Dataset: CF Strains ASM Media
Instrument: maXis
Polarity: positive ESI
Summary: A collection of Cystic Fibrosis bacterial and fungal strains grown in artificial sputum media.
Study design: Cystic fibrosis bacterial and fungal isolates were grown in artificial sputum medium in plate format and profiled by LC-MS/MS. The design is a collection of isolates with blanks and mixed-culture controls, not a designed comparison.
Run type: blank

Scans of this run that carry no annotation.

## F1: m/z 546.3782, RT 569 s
119.0483 = 0.13
137.0591 = 0.13
139.0732 = 0.25
165.0912 = 0.14
167.0651 = 0.15
183.0645 = 0.34
185.0802 = 0.25
185.1138 = 0.14
188.8294 = 0.15
207.1338 = 0.13
227.0881 = 0.13
265.0707 = 0.18
377.1924 = 0.31
432.2278 = 0.15
437.2133 = 0.18
544.3604 = 0.25
544.4139 = 0.15
546.3744 = 1.00

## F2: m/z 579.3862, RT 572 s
117.0955 = 0.14
211.8694 = 0.17
215.0904 = 0.13
221.1941 = 0.14
238.1152 = 0.14
256.1241 = 0.12
291.2172 = 0.13
306.2718 = 0.13
321.1249 = 0.14
393.1451 = 0.15
436.2857 = 0.12
461.3725 = 0.14
488.4490 = 0.19
537.3068 = 0.39
538.3183 = 0.18
539.0408 = 0.12
577.3672 = 1.00
579.3849 = 0.68

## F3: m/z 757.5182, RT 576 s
115.0763 = 0.14
157.1137 = 0.13
175.1372 = 0.27
184.0725 = 1.00
186.1223 = 0.40
233.1934 = 0.15
236.1594 = 0.13
253.1912 = 0.14
258.1645 = 0.16
273.1888 = 0.27
407.2783 = 0.14
409.3147 = 0.16
599.4988 = 0.21
619.5367 = 0.14
621.4175 = 0.22
735.4938 = 0.19
755.5311 = 0.23
757.5205 = 0.35

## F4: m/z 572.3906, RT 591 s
101.0580 = 0.09
193.1172 = 0.09
222.1263 = 0.10
223.0634 = 0.12
236.0887 = 0.11
248.1325 = 0.22
249.1285 = 0.12
281.1125 = 0.09
309.1938 = 0.11
348.1335 = 0.09
396.2173 = 0.09
400.2528 = 0.15
401.2477 = 0.09
460.2667 = 0.14
461.2730 = 0.19
512.3741 = 0.25
569.4271 = 0.10
572.3919 = 1.00

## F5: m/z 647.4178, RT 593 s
140.0665 = 0.13
235.1299 = 0.13
252.2721 = 0.15
262.2524 = 0.22
263.1269 = 0.13
264.2665 = 1.00
265.2969 = 0.13
279.7708 = 0.12
281.1359 = 0.23
282.2792 = 0.33
312.3266 = 0.20
368.3929 = 0.12
384.3656 = 0.12
431.2946 = 0.13
475.2668 = 0.16
587.3937 = 0.16
588.3963 = 0.13
647.4218 = 0.29

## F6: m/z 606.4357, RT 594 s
217.1224 = 0.39
218.1245 = 0.21
234.1505 = 0.16
235.1299 = 0.40
258.1469 = 0.37
276.1605 = 1.00
280.1505 = 0.14
322.1675 = 0.51
323.1683 = 0.15
336.1808 = 0.51
337.1837 = 0.19
364.1800 = 0.16
434.2926 = 0.34
449.3095 = 0.15
494.3063 = 0.17
603.4147 = 0.19
604.4108 = 0.27
606.4367 = 0.42

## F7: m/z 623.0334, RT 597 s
235.1441 = 0.29
264.2665 = 0.53
278.1400 = 0.34
281.1464 = 0.34
338.1674 = 0.35
391.9708 = 0.38
416.0222 = 0.29
475.9929 = 0.26
477.9971 = 0.38
510.3065 = 0.53
540.0046 = 0.72
541.0141 = 0.32
554.7399 = 0.27
558.0231 = 0.28
574.3591 = 0.27
620.4475 = 0.29
621.4132 = 0.30
623.0295 = 1.00

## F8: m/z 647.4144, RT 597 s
191.1449 = 0.18
251.0378 = 0.16
262.2495 = 0.22
263.1279 = 0.18
264.2685 = 1.00
265.2722 = 0.21
281.1363 = 0.27
282.2815 = 0.21
283.2838 = 0.15
291.3094 = 0.15
307.0488 = 0.16
336.2201 = 0.15
475.2644 = 0.56
477.2289 = 0.15
535.2737 = 0.25
538.3452 = 0.16
645.4645 = 0.19
647.4172 = 0.82

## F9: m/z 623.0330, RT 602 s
125.0653 = 0.27
224.9889 = 0.27
232.1382 = 0.29
264.2681 = 0.43
265.2768 = 0.27
281.1330 = 0.27
359.2558 = 0.26
393.9742 = 0.41
413.9802 = 0.34
415.9811 = 0.42
433.9884 = 0.36
451.3429 = 0.29
455.9846 = 0.34
477.9977 = 0.86
540.0049 = 1.00
621.4312 = 0.29
621.4850 = 0.34
623.0411 = 0.71

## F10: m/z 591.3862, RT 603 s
113.1331 = 0.16
119.0895 = 0.15
148.0491 = 0.14
152.1307 = 0.14
166.0580 = 0.24
175.0421 = 0.22
193.0478 = 0.32
211.0574 = 0.22
249.1105 = 0.15
258.1357 = 0.16
262.1209 = 0.28
282.2781 = 0.32
285.1322 = 0.20
310.3114 = 1.00
327.3378 = 0.20
479.2612 = 0.24
589.5698 = 0.15
591.3845 = 0.94

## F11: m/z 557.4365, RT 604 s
108.9065 = 0.11
120.0829 = 0.07
180.1761 = 0.07
184.8949 = 0.07
190.9084 = 0.10
214.1180 = 0.09
226.0307 = 0.08
237.1135 = 0.09
258.1134 = 0.07
347.2408 = 0.08
347.9079 = 0.08
362.1250 = 0.09
387.1695 = 0.07
457.2977 = 0.08
507.4025 = 0.09
518.4096 = 0.09
555.3932 = 0.07
557.4414 = 1.00

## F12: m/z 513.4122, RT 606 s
115.0779 = 0.02
147.1312 = 0.02
233.1475 = 0.02
283.2677 = 0.02
289.0974 = 0.02
297.8079 = 0.02
301.0550 = 0.02
303.3288 = 0.02
312.3232 = 0.02
318.7946 = 0.02
331.2560 = 0.02
344.8737 = 0.02
353.3605 = 0.02
443.3456 = 0.02
444.8159 = 0.02
448.8624 = 0.03
469.3096 = 0.04
513.4114 = 1.00

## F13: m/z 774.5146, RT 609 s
123.0836 = 0.13
123.1145 = 0.15
184.0751 = 0.36
233.0780 = 0.12
264.2719 = 0.16
286.1397 = 0.17
326.9615 = 0.12
333.1695 = 0.13
352.1771 = 0.14
405.2469 = 0.15
574.5621 = 0.13
634.5159 = 0.18
662.3849 = 0.13
712.4826 = 0.15
714.4932 = 0.43
715.4977 = 0.12
772.4971 = 0.21
774.5148 = 1.00

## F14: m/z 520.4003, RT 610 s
121.0989 = 0.09
149.0970 = 0.12
188.1019 = 0.09
190.1241 = 0.15
191.1080 = 0.41
192.1076 = 0.09
201.0903 = 0.08
209.1113 = 0.14
219.1018 = 0.09
232.1353 = 0.13
250.1452 = 1.00
250.1814 = 0.10
251.1488 = 0.17
278.1389 = 0.22
296.1496 = 0.28
408.2733 = 0.25
409.2739 = 0.09
520.3975 = 0.38

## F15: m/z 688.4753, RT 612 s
183.1363 = 0.07
205.0872 = 0.07
234.1524 = 0.08
251.0905 = 0.27
262.1411 = 0.08
263.1255 = 0.07
291.1594 = 0.09
308.1458 = 0.18
322.3156 = 0.09
533.3466 = 0.07
572.3921 = 0.10
576.3444 = 0.13
628.4524 = 0.22
629.4595 = 0.09
631.4249 = 0.12
685.4338 = 0.09
686.4589 = 0.20
688.4760 = 1.00

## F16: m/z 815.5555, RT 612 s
117.0915 = 0.39
130.0785 = 0.27
132.0378 = 0.21
175.1326 = 0.43
184.0733 = 1.00
186.1230 = 0.46
189.0777 = 0.22
206.1362 = 0.23
216.1475 = 0.23
244.1729 = 0.22
258.1577 = 0.25
273.1853 = 0.22
303.7272 = 0.23
349.2582 = 0.29
411.1621 = 0.22
487.3184 = 0.22
675.6030 = 0.25
724.0920 = 0.22

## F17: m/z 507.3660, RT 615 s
97.0814 = 0.14
119.0483 = 0.12
145.0149 = 0.11
171.1506 = 0.09
195.2255 = 0.13
231.0824 = 0.10
251.2455 = 0.14
256.2676 = 0.16
256.3058 = 0.10
264.2687 = 0.13
299.3093 = 0.11
307.1913 = 0.09
393.2284 = 0.12
395.2375 = 0.10
395.2967 = 0.11
448.2695 = 0.11
505.3479 = 0.23
507.3654 = 1.00

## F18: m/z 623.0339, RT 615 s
175.1380 = 0.26
196.9820 = 0.22
264.2670 = 0.61
278.2507 = 0.22
282.2842 = 0.23
331.9567 = 0.25
349.9692 = 0.23
353.9442 = 0.22
393.9694 = 0.29
455.9811 = 0.72
460.8737 = 0.24
475.9969 = 0.39
477.9883 = 0.40
540.0018 = 0.94
541.0142 = 0.25
605.6006 = 0.30
620.3694 = 0.46
623.0339 = 1.00

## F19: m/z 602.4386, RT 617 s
166.0607 = 0.06
179.0721 = 0.05
189.0564 = 0.08
207.0664 = 0.09
225.0768 = 0.27
281.0599 = 0.05
299.1390 = 0.05
376.1800 = 0.06
378.1881 = 0.06
488.2958 = 0.09
489.3018 = 0.10
490.3177 = 0.23
491.3191 = 0.14
493.2765 = 0.07
545.3818 = 0.11
599.4481 = 0.06
600.4232 = 0.49
602.4379 = 1.00

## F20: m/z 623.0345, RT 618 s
163.1025 = 0.27
194.1661 = 0.27
264.2650 = 0.98
282.2729 = 0.57
290.9238 = 0.29
331.9617 = 0.31
346.3157 = 0.28
351.9631 = 0.32
373.9661 = 0.30
393.9750 = 0.52
478.9982 = 0.28
540.0028 = 0.85
558.0202 = 0.52
572.8122 = 0.31
602.0179 = 0.27
619.3600 = 0.31
620.4500 = 0.30
623.0306 = 1.00

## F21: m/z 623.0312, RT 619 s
184.9624 = 0.30
206.1137 = 0.37
264.2636 = 0.64
351.9574 = 0.49
367.3336 = 0.34
393.9691 = 0.48
413.9704 = 0.40
475.9936 = 0.39
477.9890 = 0.69
478.0604 = 0.29
540.0096 = 0.94
560.4126 = 0.30
574.3542 = 0.51
619.5286 = 0.31
620.3716 = 0.36
620.4492 = 0.48
621.4284 = 0.40
623.0316 = 1.00

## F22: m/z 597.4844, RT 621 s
124.0912 = 0.14
133.0950 = 0.13
153.0932 = 0.14
184.0765 = 0.12
185.8609 = 0.16
190.1239 = 0.26
192.1371 = 0.26
218.1185 = 0.13
223.0904 = 0.12
261.1400 = 0.12
263.1097 = 0.15
264.1239 = 1.00
264.2662 = 0.16
264.2859 = 0.14
286.1881 = 0.13
312.3164 = 0.13
381.2118 = 0.15
488.2995 = 0.18

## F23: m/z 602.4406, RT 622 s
66.8931 = 0.05
177.0875 = 0.05
225.0726 = 0.11
255.0906 = 0.04
377.1841 = 0.05
378.1924 = 0.11
379.1953 = 0.05
429.2627 = 0.06
434.2413 = 0.04
488.2990 = 0.09
489.2983 = 0.11
490.3151 = 0.26
491.3187 = 0.12
493.2737 = 0.07
547.3951 = 0.05
600.4236 = 0.17
600.5131 = 0.04
602.4412 = 1.00

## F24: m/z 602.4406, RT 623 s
125.0788 = 0.05
135.1191 = 0.06
166.0890 = 0.05
185.0410 = 0.05
191.0735 = 0.06
202.9442 = 0.05
360.2629 = 0.05
363.1710 = 0.08
376.1812 = 0.06
378.1877 = 0.09
419.2361 = 0.08
485.3665 = 0.05
488.2980 = 0.14
490.3148 = 0.33
491.3190 = 0.12
492.3183 = 0.07
600.4211 = 0.34
602.4401 = 1.00

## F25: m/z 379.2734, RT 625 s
87.0468 = 0.09
124.1091 = 0.09
169.0773 = 0.08
185.0706 = 0.09
187.1452 = 0.11
195.0924 = 0.08
196.0987 = 0.09
205.1247 = 0.09
206.0831 = 0.13
207.0939 = 0.12
208.1021 = 0.10
211.0858 = 0.18
331.1446 = 0.09
361.2668 = 0.14
361.8643 = 0.08
363.2867 = 0.09
365.1160 = 0.09
379.2722 = 1.00

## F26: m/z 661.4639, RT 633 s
109.0621 = 0.11
116.8849 = 0.11
143.0775 = 0.12
200.1191 = 0.15
201.9341 = 0.11
211.1786 = 0.13
279.2828 = 0.12
325.2133 = 0.11
405.2260 = 0.23
457.8443 = 0.13
468.3847 = 0.16
489.3538 = 0.15
490.3598 = 0.17
551.3198 = 0.12
552.3524 = 0.12
607.3857 = 0.12
659.4694 = 0.13
661.4672 = 1.00

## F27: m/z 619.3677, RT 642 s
216.1004 = 0.24
223.1231 = 0.21
239.8208 = 0.26
264.2640 = 0.25
264.2837 = 0.33
274.9346 = 0.22
282.2791 = 0.27
352.0280 = 0.24
353.9440 = 0.24
387.1224 = 0.24
457.9848 = 0.23
477.9893 = 0.49
539.9948 = 0.72
559.5074 = 0.24
573.3701 = 0.28
616.6322 = 0.22
617.3990 = 0.30
619.3671 = 1.00

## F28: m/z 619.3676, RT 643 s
174.9737 = 0.28
204.9794 = 0.26
237.7505 = 0.26
264.2666 = 0.65
267.9393 = 0.30
269.8952 = 0.29
282.2773 = 0.43
289.9366 = 0.45
378.3182 = 0.27
413.9739 = 0.35
455.9874 = 0.43
477.9782 = 0.27
478.0052 = 0.41
531.4393 = 0.26
540.0048 = 0.84
558.0160 = 0.29
573.3525 = 0.43
619.3673 = 1.00

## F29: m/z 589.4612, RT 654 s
83.0870 = 0.10
104.9988 = 0.10
131.0852 = 0.10
164.1172 = 0.10
218.9301 = 0.13
253.1621 = 0.09
310.3075 = 0.14
386.9864 = 0.09
389.2460 = 0.10
433.3709 = 0.10
450.9510 = 0.10
476.3437 = 0.10
479.3116 = 0.09
531.4404 = 0.10
563.3606 = 0.10
584.6098 = 0.12
587.5480 = 1.00
587.7767 = 0.11

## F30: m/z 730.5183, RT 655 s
181.1998 = 0.11
182.0839 = 0.10
206.1398 = 0.12
226.2074 = 0.11
237.0828 = 0.11
239.0920 = 0.11
283.2573 = 0.11
395.0602 = 0.11
411.2321 = 0.11
432.1469 = 0.13
451.0270 = 0.11
590.4834 = 0.11
591.4789 = 0.12
592.5387 = 0.20
667.5328 = 0.23
727.4722 = 0.12
728.5004 = 0.24
730.5237 = 1.00
